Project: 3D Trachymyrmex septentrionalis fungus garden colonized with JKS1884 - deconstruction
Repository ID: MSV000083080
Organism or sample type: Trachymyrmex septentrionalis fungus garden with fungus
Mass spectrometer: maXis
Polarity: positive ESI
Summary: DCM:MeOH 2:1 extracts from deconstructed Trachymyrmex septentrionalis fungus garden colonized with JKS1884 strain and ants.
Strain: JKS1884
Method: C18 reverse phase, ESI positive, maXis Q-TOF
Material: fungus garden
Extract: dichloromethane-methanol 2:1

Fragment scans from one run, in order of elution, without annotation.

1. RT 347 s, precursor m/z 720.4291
strong (>30%): 201.1606 256.1289 257.1145 271.1279 356.1815 369.2122 370.1975 384.2128 409.2814 441.2357 455.2501 469.2644
medium (5-30%): 215.1749 258.1194 284.1624 324.2312 355.1969 371.2042 456.2502 617.4011 618.4066 631.4149

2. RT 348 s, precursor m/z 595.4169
strong (>30%): 183.1484 211.1449 310.2114 324.2275
medium (5-30%): 169.1363 183.1131 184.1541 187.1458 197.1283 201.1596 212.1478 215.1753 296.1933 311.2142 325.2311 370.1915 395.2645 396.2646 409.2791 584.3483 593.3491 593.8657

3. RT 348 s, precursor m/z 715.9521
strong (>30%): 256.1294 369.2121 409.2805 454.2646
medium (5-30%): 128.0711 201.1599 211.1445 215.1751 257.1308 271.1280 284.1601 324.2280 325.2320 341.2188 355.1965 370.2141 384.2125 410.2867 440.2488 455.2671 692.4356
weak (<5%): 469.2659

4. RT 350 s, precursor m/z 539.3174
strong (>30%): 243.0983 256.1296 483.2465
medium (5-30%): 101.0738 104.1104 128.0720 145.0972 146.9789 200.1436 228.1361 244.0974 257.1302 271.1339 327.2021 328.1908 355.2024 356.1850
weak (<5%): 102.0587 183.1154 202.1093 337.2722 537.6185

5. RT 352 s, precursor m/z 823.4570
strong (>30%): 271.1287 370.1964 455.2494
medium (5-30%): 142.0868 257.1120 266.1505 272.1319 284.1604 342.2009 369.2128 371.2013 456.2513
weak (<5%): 102.0564 185.0930 273.1330 285.1650 314.1701 341.2176 356.1798 372.2016 384.2114 457.2556

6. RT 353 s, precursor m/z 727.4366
strong (>30%): 201.1593 257.1131 271.1286 370.1963 384.2117 455.2489 469.2654 631.4136
medium (5-30%): 142.0874 215.1759 272.1334 342.2006 356.1797 369.2109 371.1996 385.2163 441.2330 456.2519 470.2696 617.3992 618.4036 632.4160

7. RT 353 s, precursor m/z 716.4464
strong (>30%): 201.1597 257.1132 271.1288 324.2273 369.2126 370.1978 409.2797 455.2498
medium (5-30%): 211.1441 258.1172 284.1605 310.2117 342.2018 356.1817 371.2000 384.2126 395.2644 410.2839 441.2347 456.2527 469.2643 692.4345

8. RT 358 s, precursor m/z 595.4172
strong (>30%): 197.1283 201.1596 211.1447 310.2112 324.2272
medium (5-30%): 169.1348 183.1502 187.1432 198.1313 212.1460 215.1754 257.1115 270.1421 271.1418 311.2152 325.2306 395.2620 396.2678 409.2798
weak (<5%): 170.1391 184.1550 367.2688

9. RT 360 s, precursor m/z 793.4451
strong (>30%): 257.1129 356.1810 441.2345
medium (5-30%): 128.0716 169.0965 258.1172 268.1653 328.1858 353.2191 357.1846 442.2386
weak (<5%): 102.0550 269.1690 314.1727 329.1923 354.2181 358.1867 370.1960

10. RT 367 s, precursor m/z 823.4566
strong (>30%): 257.1129 370.1957 455.2478
medium (5-30%): 128.0710 258.1156 266.1522 271.1282 284.1597 342.2017 369.2121 371.1995 456.2498
weak (<5%): 102.0566 185.0925 285.1589 341.2178 343.2058 372.2017 384.2103 457.2515 469.2607

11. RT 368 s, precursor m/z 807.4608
strong (>30%): 271.1276 370.1953 455.2472
medium (5-30%): 142.0869 169.0970 257.1122 268.1643 272.1305 342.2006 353.2160 356.1803 371.1979 441.2299 456.2504
weak (<5%): 102.0562 229.1191 269.1676 314.1695 354.2166 369.2092 372.1995 457.2524

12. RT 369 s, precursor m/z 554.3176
strong (>30%): 257.1128
medium (5-30%): 102.0567 128.0718 258.1155 342.2018 370.1972
weak (<5%): 100.0781 185.1631 197.1278 215.1384 243.1333 259.1171 270.1431 371.2025 469.2642

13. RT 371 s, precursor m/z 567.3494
strong (>30%): 270.1446
medium (5-30%): 101.0724 114.0925 142.0860 214.1539 242.1500 271.1460 383.2284
weak (<5%): 143.0878 196.1464 197.1300 211.1071 224.1388 272.1507 341.2163 355.2375 384.2317 482.2969

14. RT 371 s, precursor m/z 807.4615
strong (>30%): 257.1131 370.1961 455.2497
medium (5-30%): 128.0720 169.0976 258.1164 268.1649 342.2012 353.2176 371.1992 456.2530
weak (<5%): 102.0572 269.1686 270.1450 328.1852 343.2055 354.2201 369.2132 372.2008 454.2671 457.2559

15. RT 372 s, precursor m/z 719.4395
strong (>30%): 201.1595 257.1132 370.1962 455.2491 631.4139
medium (5-30%): 258.1163 268.1663 270.1437 271.1295 324.2267 342.2016 353.2178 354.2183 356.1777 369.2150 371.2003 383.2277 384.2106 409.2805 456.2524 469.2714 632.4179

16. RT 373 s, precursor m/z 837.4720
strong (>30%): 271.1290 384.2124 469.2651
medium (5-30%): 142.0876 257.1138 272.1318 284.1604 356.2178 369.2131 370.2004 385.2156 470.2686
weak (<5%): 102.0572 185.0928 215.1389 243.1340 266.1501 328.1859 357.2222 386.2171 455.2499 471.2712

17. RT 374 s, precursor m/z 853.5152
strong (>30%): 355.1974 381.2501 440.2501 612.4092 613.4122 653.3633 809.4541
medium (5-30%): 256.1293 296.1970 356.2000 382.2510 441.2536 442.2642 509.3085 568.3093 614.4158 654.3658 655.3752 666.4211 724.4008 725.4052 810.4584

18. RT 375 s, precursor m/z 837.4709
strong (>30%): 271.1288 384.2113 469.2643
medium (5-30%): 142.0872 257.1122 272.1310 284.1611 356.2169 369.2133 370.1996 385.2147 470.2665
weak (<5%): 102.0561 185.0927 215.1402 243.1322 266.1500 273.1323 328.1890 357.2240 383.2270 455.2490

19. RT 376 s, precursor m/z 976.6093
strong (>30%): 271.1276 384.2107 483.2787 568.3311
medium (5-30%): 211.1445 298.2102 324.2262 356.2161 385.2148 409.2791 484.2819 485.2849 569.3348
weak (<5%): 142.0866 183.1482 272.1316 325.2269 342.2005 386.2149 410.2805 570.3293

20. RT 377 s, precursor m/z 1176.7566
strong (>30%): 483.2819 568.3356 569.3399
medium (5-30%): 271.1280 384.2135 409.2811 468.2809 469.2742 484.2846 553.3356 554.3279 570.3408 976.6146
weak (<5%): 324.2281 369.2138 370.1973 385.2156 410.2838 555.3326 567.3491 962.6031 977.6156

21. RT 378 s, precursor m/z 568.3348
strong (>30%): 271.1285
medium (5-30%): 102.0567 114.0940 142.0873 143.0884 215.1373 243.1328 257.1135 270.1432 272.1326 356.2148 370.1997 384.2127
weak (<5%): 101.0714 128.0704 197.1274 216.1424 256.1295 258.1194 342.2017 369.2100 385.2174

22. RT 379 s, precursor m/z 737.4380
strong (>30%): 734.4308 734.9331 737.4390
medium (5-30%): 271.1295 383.2297 384.2144 409.2810 469.2656 735.4362 735.9359
weak (<5%): 201.1606 215.1763 272.1324 324.2279 356.2206 385.2163 470.2678 500.3009 500.7989 602.3780 602.8811 706.4499

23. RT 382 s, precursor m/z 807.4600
strong (>30%): 257.1125 370.1961 455.2490
medium (5-30%): 128.0714 169.0974 258.1160 268.1647 342.2008 353.2170 371.2000 456.2531
weak (<5%): 102.0563 269.1672 328.1855 343.2033 354.2208 372.2015 457.2543

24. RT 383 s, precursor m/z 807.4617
strong (>30%): 257.1125 370.1959 455.2492
medium (5-30%): 128.0707 258.1158 268.1645 342.2003 353.2182 371.2001 456.2525
weak (<5%): 102.0569 169.0965 269.1686 343.2033 354.2195 372.1999

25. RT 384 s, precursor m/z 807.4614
strong (>30%): 257.1129 370.1961 455.2493
medium (5-30%): 128.0698 169.0951 258.1111 268.1643 342.2016 353.2188 371.1977 456.2504
weak (<5%): 102.0556 240.1740 269.1590 271.1296 343.2048 354.2182 370.1480 372.1964 454.2615 457.2500 804.5691

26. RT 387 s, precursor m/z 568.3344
strong (>30%): 271.1285
medium (5-30%): 102.0565 114.0933 142.0871 215.1386 243.1337 272.1332 356.2167 384.2115 385.2158 483.2804
weak (<5%): 143.0925

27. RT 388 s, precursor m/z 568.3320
strong (>30%): 271.1285
medium (5-30%): 102.0570 114.0925 142.0863 185.0903 211.1439 215.1394 243.1342 256.1302 272.1320 384.2100
weak (<5%): 143.0919 183.1510 185.1628 214.1219 228.1359 257.1145 296.1953 355.1985 356.2141 385.2137 483.2764

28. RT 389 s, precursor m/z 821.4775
strong (>30%): 271.1262 384.2076 469.2609
medium (5-30%): 142.0884 169.0983 268.1633 272.1306 353.2134 356.2142 385.2114 470.2635
weak (<5%): 102.0580 243.1325 257.1118 269.1659 328.1822 354.2171 357.2169 370.1928 386.2138 455.2457 471.2666

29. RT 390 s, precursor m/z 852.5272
strong (>30%): 256.1291 296.1963 355.1974 381.2481 440.2507 454.2672 509.3106 612.4095 626.4263 627.4307 653.3625
medium (5-30%): 356.2023 426.2693 441.2538 568.3088 613.4135 650.4326 654.3718 667.3783 724.3992 809.4608 823.4722

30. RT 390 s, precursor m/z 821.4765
strong (>30%): 271.1286 384.2113 469.2647
medium (5-30%): 142.0871 169.0975 257.1124 268.1646 272.1306 353.2167 356.2177 370.1958 385.2144 455.2491 470.2673
weak (<5%): 102.0566 215.1376 243.1330 269.1669 282.1823 328.1853 354.2202 357.2188

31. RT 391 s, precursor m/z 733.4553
strong (>30%): 215.1753 271.1282 384.2119 469.2668 645.4276
medium (5-30%): 142.0877 216.1787 257.1126 268.1654 272.1299 324.2265 353.2147 356.2157 370.1966 385.2163 455.2509 470.2689 646.4338 647.4373
weak (<5%): 342.2007 367.2359 409.2804

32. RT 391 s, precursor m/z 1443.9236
strong (>30%): 469.2656 821.4800 822.4841
medium (5-30%): 353.2181 354.2210 384.2137 455.2522 470.2693 823.4843 1229.7577
weak (<5%): 367.2358 456.2566 471.2731 736.4324 737.4316 807.4543 835.5007 1230.7638 1231.7736

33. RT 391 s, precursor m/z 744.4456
strong (>30%): 744.4462
medium (5-30%): 215.1751 257.1133 270.1447 271.1284 319.2227 324.2288 383.2314 384.2139 385.2214 409.2887 469.2709 645.4294 646.4358 741.4453 741.9374 742.4479
weak (<5%): 211.1388 216.1790 342.2064 443.2927 616.8931

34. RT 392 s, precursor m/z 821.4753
strong (>30%): 271.1288 384.2118 469.2633
medium (5-30%): 142.0873 257.1130 268.1660 270.1454 272.1305 353.2178 356.2204 370.1956 385.2144 455.2495 470.2644
weak (<5%): 102.0560 169.0978 243.1335 328.1806 342.2012 354.2167 383.2294 471.2728

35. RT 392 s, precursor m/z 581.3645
strong (>30%): 270.1461
medium (5-30%): 101.0729 142.0875 185.0911 214.1539 242.1521 271.1379 296.1966 355.2324 383.2268 384.2335
weak (<5%): 114.0935 196.1476 197.1310 211.1454 214.1184 243.1452 256.1294 297.2062 327.2001 355.1927 496.3133

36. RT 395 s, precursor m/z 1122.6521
strong (>30%): 355.1963 454.2666 681.3921
medium (5-30%): 256.1274 327.1994 356.2000 369.2115 455.2691 582.3299 682.3978 683.3998 752.4343 753.4384 837.4879 838.4897 924.5157 1122.6556
weak (<5%): 384.2277 426.2761 456.2692 583.3275 839.4951

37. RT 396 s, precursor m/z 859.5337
strong (>30%): 296.1958 355.1967 381.2491 440.2489 454.2656 626.4231 627.4256 667.3773
medium (5-30%): 256.1280 356.2011 382.2509 426.2699 441.2508 455.2663 509.3064 568.3107 650.4197 668.3794 738.4139 739.4175 823.4658 824.4741

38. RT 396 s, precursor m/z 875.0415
strong (>30%): 256.1281 355.1964 381.2477 454.2632 455.2682 626.4205 627.4266 681.3882
medium (5-30%): 296.1932 356.1986 369.2112 440.2458 442.2647 468.2814 509.3035 582.3262 648.4026 649.4030 667.3773 682.3914 752.4285 837.4766

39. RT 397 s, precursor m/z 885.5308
strong (>30%): 256.1270 296.1983 355.1982 454.2665 468.2806 648.4019 649.4076
medium (5-30%): 246.1838 369.2161 377.3217 393.3200 455.2672 469.2797 544.3589 626.4280 662.4131 667.3731 681.3985 682.3995 752.4227 837.4831 882.0270

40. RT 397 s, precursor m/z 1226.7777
strong (>30%): 1226.7749
weak (<5%): 197.1280 269.1900 377.3177 384.2073 419.2512 455.2607 469.2654 470.2711 544.3251 544.3683 554.3633 566.3381 582.3272 588.3411 601.3018 684.4471 685.4473 794.9399 820.4754 821.4726 1223.7639

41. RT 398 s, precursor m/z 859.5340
strong (>30%): 256.1298 296.1970 355.1968 381.2525 454.2667 626.4223 627.4258 667.3804
medium (5-30%): 327.2025 356.1978 426.2705 440.2501 455.2661 509.3065 582.3265 612.4076 639.3860 668.3800 738.4102 739.4255 823.4722 824.4655

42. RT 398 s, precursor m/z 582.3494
strong (>30%): 142.0862 271.1284
medium (5-30%): 102.0555 114.0904 134.0472 143.0936 157.1029 173.0964 175.1099 185.0959 199.1095 215.1401 243.1316 256.1298 272.1299 377.3167 384.2127 497.3050
weak (<5%): 145.1041 149.1322 187.1128 356.2151

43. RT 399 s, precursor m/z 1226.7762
strong (>30%): 419.2469 684.4553 1226.7805
medium (5-30%): 245.1923 270.1460 288.1612 332.2184 353.2365 377.3151 383.2288 420.2535 422.2577 469.2664 535.3492 544.3582 553.3555 571.3819 666.4408 667.4499 685.4540
weak (<5%): 215.1405 681.4867

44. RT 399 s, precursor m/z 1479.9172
strong (>30%): 1479.9255
medium (5-30%): 120.0892 187.1166 275.1616 296.1916 299.1666 351.1935 354.1851 377.3171 467.3187 544.3630 545.3677 566.3407 567.3478 588.3313 589.3248 706.4516
weak (<5%): 166.0835 377.2856 577.3345 1219.2109 1477.9805

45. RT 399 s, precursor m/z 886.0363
strong (>30%): 296.1981 369.2095 454.2646 455.2694 544.3683 648.4034 649.4043 681.3883
medium (5-30%): 185.0960 256.1274 355.2015 381.2455 437.2010 440.2490 467.3129 468.2852 469.2774 531.2788 545.3627 582.3334 667.3774 837.4807

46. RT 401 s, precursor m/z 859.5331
strong (>30%): 256.1303 296.1956 355.1979 369.2123 381.2476 440.2489 454.2673 626.4257 627.4227 667.3773 668.3826 823.4711
medium (5-30%): 426.2680 441.2507 455.2705 509.3086 510.2937 612.4086 640.4379 650.4303 738.4152 824.4636

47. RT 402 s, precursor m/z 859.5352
strong (>30%): 296.1952 369.2127 381.2490 454.2642 626.4212 627.4234 667.3787 823.4694
medium (5-30%): 211.1433 270.1404 370.2114 382.2544 426.2678 455.2703 509.3052 582.3297 612.4013 628.4305 650.4198 668.3820 738.4186 824.4714

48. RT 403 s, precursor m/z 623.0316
strong (>30%): 477.9897 540.0056 558.0164 623.0318
medium (5-30%): 211.1435 287.9472 289.9441 291.9392 296.1962 331.9537 351.9604 393.9706 413.9774 415.9716 455.9857 457.9857 475.9940 478.9869 541.0110 559.0197
weak (<5%): 353.9543 373.9646

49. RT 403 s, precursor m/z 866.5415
strong (>30%): 355.1975 454.2643 626.4219 681.3931
medium (5-30%): 256.1264 296.1958 355.2359 356.2026 369.2116 381.2510 382.2523 426.2701 455.2665 509.3070 565.3708 627.4288 650.4214 653.3878 668.3731 682.3895 752.4349 837.4860

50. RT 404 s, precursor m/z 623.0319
strong (>30%): 477.9876 540.0054 558.0164 623.0309
medium (5-30%): 211.1440 289.9427 290.9257 324.2278 331.9517 351.9570 353.9553 393.9701 413.9750 415.9721 455.9871 457.9828 475.9935 541.0094
weak (<5%): 269.9324 291.9359 395.9663 478.9834

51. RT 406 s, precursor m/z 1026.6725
strong (>30%): 368.2524 467.3196 524.3422
medium (5-30%): 143.1172 213.1965 255.1682 270.2112 340.2570 341.2129 341.2668 369.2556 390.2448 391.2442 468.3247 503.3265 525.3455 560.3533 561.3638 637.4236 638.4307
weak (<5%): 440.3301 639.4211

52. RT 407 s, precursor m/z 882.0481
strong (>30%): 256.1281 296.1955 355.1992 369.2146 381.2446 454.2718 468.2827 626.4233 648.4121 695.4150
medium (5-30%): 211.1409 270.1461 383.2287 437.3615 440.2519 469.2845 509.3064 627.4389 640.4461 649.4062 681.3994 696.4152

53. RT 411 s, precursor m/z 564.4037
strong (>30%): 152.0746 164.0702 170.0809 182.0824 288.1558 308.1637 326.1730 328.1895 377.3167 404.2544 422.2790 438.3052 528.3824 529.3801 546.3842 547.3995 564.4023
medium (5-30%): 145.1062 270.1450 312.1548 314.1748 440.2806

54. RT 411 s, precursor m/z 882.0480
strong (>30%): 369.2133 468.2812 626.4241 627.4245 695.4099
medium (5-30%): 270.1433 296.1976 370.2132 381.2504 382.2560 442.2650 454.2635 469.2858 509.3071 596.3362 666.4169 669.3964 670.3980 696.4181 766.4504 851.4938 852.5022

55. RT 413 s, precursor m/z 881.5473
strong (>30%): 270.1438 369.2133 468.2792 626.4216 695.4084
medium (5-30%): 296.1949 370.2086 381.2445 382.2498 442.2618 454.2690 469.2805 509.3089 596.3411 627.4250 628.4196 666.4177 669.3929 696.4102 697.4129 766.4341 851.5045

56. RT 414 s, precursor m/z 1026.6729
strong (>30%): 340.2602 368.2553 390.2505 467.3237 524.3458
medium (5-30%): 213.1952 255.1667 270.2198 284.3313 341.2609 367.2739 369.2571 391.2565 468.3235 503.3345 525.3496 560.3597 637.4302 638.4362 659.4501
weak (<5%): 271.2228 561.3579

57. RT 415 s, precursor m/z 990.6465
strong (>30%): 990.6505
medium (5-30%): 195.1027 377.3210 597.1126 744.4849 745.4907 930.6193 988.6235
weak (<5%): 258.1517 266.1247 277.2127 282.1881 304.2773 337.2704 351.1691 449.0707 456.2158 472.1818 544.5180 745.1594 931.6313 988.6802

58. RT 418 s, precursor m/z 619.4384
strong (>30%): 477.9875 540.0023 558.0148 619.4373
medium (5-30%): 289.9413 331.9508 351.9606 353.9531 373.9622 393.9706 413.9743 415.9712 455.9883 457.9844 475.9904 541.0038
weak (<5%): 125.9942 287.9464 329.9572 333.9473 395.9655 478.9898

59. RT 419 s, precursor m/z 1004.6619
strong (>30%): 1002.6453 1004.6591
medium (5-30%): 98.0237 183.1170 211.1433 219.1457 247.0241 287.2478 321.2052 331.1703 381.1925 439.2555 440.2491 441.1915 454.2644 488.1870 509.3155 756.5119 757.4913 758.5325 760.5062 785.4852

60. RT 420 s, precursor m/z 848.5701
strong (>30%): 184.0728 848.5728
medium (5-30%): 151.1140 185.0813 262.1772 263.1748 392.3123 497.2799 602.4296 603.4245
weak (<5%): 229.1615 281.1446 293.1715 315.1641 377.2666 393.3286 431.3470 481.3017 569.2553 593.1783 669.4744 788.5513

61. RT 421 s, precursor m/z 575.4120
strong (>30%): 575.4135
medium (5-30%): 241.1955 296.1096 298.3444 341.1286 519.2656 572.3645
weak (<5%): 109.1008 161.1461 179.1465 184.0739 230.1349 263.1370 265.1971 280.2326 293.0643 299.3385 308.2976 363.1693 409.2561 450.2526 483.2687

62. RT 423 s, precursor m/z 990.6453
strong (>30%): 990.6482
medium (5-30%): 519.2590
weak (<5%): 175.1325 225.1042 227.1263 251.1311 323.1832 341.1447 377.3274 393.1835 497.2726 513.3179 520.2111 520.2675 661.4142 661.4582 744.4977 745.5080 746.5200 930.6337 931.6382 988.6243

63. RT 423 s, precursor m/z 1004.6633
strong (>30%): 1004.6633
medium (5-30%): 758.5134
weak (<5%): 324.2208 433.3020 454.2701 519.2654 531.2898 631.4136 759.5128 760.5071 844.5442 944.6443 945.6473 946.6616 1001.6600 1002.6414
